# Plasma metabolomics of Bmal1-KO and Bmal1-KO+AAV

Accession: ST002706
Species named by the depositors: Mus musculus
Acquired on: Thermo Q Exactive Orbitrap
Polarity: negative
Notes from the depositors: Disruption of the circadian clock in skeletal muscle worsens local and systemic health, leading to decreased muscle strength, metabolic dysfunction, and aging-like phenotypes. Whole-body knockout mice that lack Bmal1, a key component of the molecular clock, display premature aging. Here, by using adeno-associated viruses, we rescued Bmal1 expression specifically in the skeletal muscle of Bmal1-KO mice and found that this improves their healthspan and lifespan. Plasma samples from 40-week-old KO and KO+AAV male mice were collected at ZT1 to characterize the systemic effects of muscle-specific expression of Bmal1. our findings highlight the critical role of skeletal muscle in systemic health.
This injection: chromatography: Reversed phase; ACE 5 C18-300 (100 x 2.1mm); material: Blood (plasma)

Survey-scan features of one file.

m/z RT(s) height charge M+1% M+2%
107.049 613 8.7e5 1 5 -
348.106 614 5.9e6 1 17 -
137.024 614 1.7e6 1 9 -
319.129 615 1.8e6 1 17 -
305.088 615 3.1e6 1 16 3
173.118 616 4.4e6 1 9 1
200.129 616 3.1e6 1 11 1
159.102 627 1.4e6 1 8 1
215.128 638 1.6e6 1 13 1
242.176 644 2.5e6 1 15 1
257.175 647 8.9e5 1 15 1
174.956 649 1.3e6 - - -
157.087 649 1.2e6 1 9 -
112.985 650 4.8e6 - - -
391.212 650 8.6e6 1 24 4
222.113 657 1.9e6 1 13 1
230.139 666 2.1e7 1 12 1
298.126 666 5.0e6 1 14 2
483.268 666 1.7e6 1 24 4
156.066 666 4.8e7 1 8 1
187.134 667 2.0e6 1 11 1
329.233 669 9.3e5 1 19 3
556.325 670 1.5e6 1 28 6
344.153 670 1.8e6 1 18 4
229.144 671 1.9e6 1 10 1
335.059 675 1.2e6 1 18 4
329.233 676 1.1e6 1 19 3
179.071 680 2.0e6 1 6 -
239.059 683 9.1e5 - - -
185.118 684 1.1e6 1 11 1
226.145 689 1.5e6 1 13 1
187.134 691 3.5e6 1 11 1
188.951 692 1.8e6 1 7 67
332.111 696 6.6e6 1 17 3
838.350 696 1.4e6 1 52 15
551.236 696 1.3e7 1 33 7
91.055 697 1.6e6 1 10 -
190.051 697 4.2e8 1 11 1
147.045 697 1.3e7 1 9 -
264.123 697 1.9e8 1 16 2
529.254 697 3.7e7 1 31 7
590.247 698 5.1e6 1 34 -
568.265 698 1.7e7 1 35 8
91.003 698 3.5e6 - - -
629.258 698 2.9e6 1 40 9
251.129 698 1.1e6 1 16 -
607.276 698 6.0e6 1 38 9
142.066 698 1.0e6 - - -
229.061 698 4.9e7 1 13 1
303.134 698 4.2e7 1 18 2
89.024 699 1.5e6 - - -
371.122 700 2.0e6 1 19 -
243.160 701 1.9e6 1 14 1
89.024 702 1.7e6 - - -
201.149 706 8.9e5 1 12 1
174.956 708 1.1e6 1 4 -
329.233 710 9.8e5 1 20 3
604.325 714 8.2e5 1 34 7
257.175 730 1.6e6 1 16 2
213.149 733 2.2e6 1 13 1
293.175 737 5.4e6 1 20 2
279.123 741 1.0e6 1 17 2
313.238 745 1.4e6 1 19 2
595.288 749 8.3e5 1 31 7
619.288 751 2.8e6 1 32 8
595.288 759 1.4e6 1 30 7
619.288 760 4.3e6 1 32 7
410.221 762 9.6e5 1 24 33
420.250 762 6.7e6 1 24 4
374.244 762 1.9e6 1 23 3
512.298 764 2.1e6 1 26 5
239.129 767 9.4e5 1 14 2
538.314 769 9.5e5 1 27 -
562.314 769 2.2e6 1 31 7
215.165 770 9.3e5 1 13 1
586.314 770 1.4e6 1 32 8
239.165 774 2.3e6 1 16 1
293.175 775 4.6e6 1 19 2
538.314 778 6.5e6 1 28 6
265.147 780 1.2e6 1 13 4
476.278 782 5.5e6 1 25 5
500.278 783 8.3e6 1 28 5
524.277 784 8.1e6 1 30 5
632.317 788 1.4e6 1 31 7
564.330 789 3.9e7 1 30 6
588.329 790 1.4e7 1 32 7
612.329 790 6.9e6 1 34 8
524.277 791 1.0e7 1 31 5
476.278 791 1.4e7 1 26 4
500.277 791 1.4e7 1 27 5
526.315 794 1.4e6 1 27 5
612.329 796 1.9e7 1 34 8
588.329 797 2.6e7 1 32 7
564.330 798 7.5e7 1 30 6
504.303 798 1.0e6 1 28 -
632.317 800 1.6e6 1 31 7
194.082 807 1.4e7 1 11 1
590.345 810 2.9e6 1 34 8
241.181 810 1.2e6 1 15 1
614.345 810 9.4e5 1 35 8
540.330 814 2.1e7 1 28 5
608.317 814 1.1e6 1 32 7
452.278 815 6.4e6 1 24 4
311.168 816 1.2e6 - - -
478.293 816 1.3e6 1 26 -
590.345 819 6.6e6 1 32 7
295.227 820 1.2e6 1 20 2
277.144 821 1.4e6 1 17 2
608.317 823 1.8e6 1 29 7
542.335 824 5.1e6 - - -
540.330 824 9.0e7 - - -
480.304 824 1.2e6 1 26 6
541.333 825 2.5e7 - - -
566.345 827 8.1e6 1 31 6
478.293 827 3.4e6 1 26 -
297.243 834 1.1e6 1 20 2
566.345 836 4.7e7 1 31 6
634.332 837 1.6e6 1 31 7
343.227 839 9.2e5 1 24 3
526.351 841 9.3e5 1 29 5
319.227 844 4.2e6 1 22 3
221.154 847 8.6e6 1 15 1
325.184 849 1.1e6 1 20 -
592.361 852 2.2e6 1 32 7
554.345 858 2.9e6 1 29 6
233.154 861 2.2e6 1 16 1
802.559 865 8.5e5 - - -
480.309 878 4.7e6 1 26 5
568.361 882 6.4e6 1 31 7
269.131 888 1.3e6 - - -
146.938 889 9.5e5 1 2 -
636.348 892 1.3e6 1 31 8
568.361 894 4.7e7 1 30 6
311.201 898 1.1e6 1 21 3
594.376 899 2.2e6 1 33 7
190.928 905 8.6e5 - - -
399.274 915 4.4e6 1 24 4
301.217 927 2.9e6 1 21 2
277.217 935 2.2e6 1 20 2
327.232 951 2.5e7 1 24 3
395.219 951 1.7e6 1 28 4
253.217 963 1.4e6 1 17 2
401.290 965 2.9e6 1 25 4
371.219 965 2.1e6 1 23 -
303.232 965 3.0e7 1 22 3
329.248 974 1.2e6 1 24 3
596.392 977 1.0e6 1 32 -
347.220 980 2.8e6 1 21 3
279.232 981 3.0e7 1 20 2
325.238 981 1.2e6 1 22 3
329.248 995 3.1e6 1 25 3
305.248 1001 8.6e5 1 22 3
830.590 1006 4.3e6 1 51 -
331.264 1017 8.4e5 1 25 3
116.928 1020 1.6e6 - - -
84.008 1022 1.6e6 1 3 -
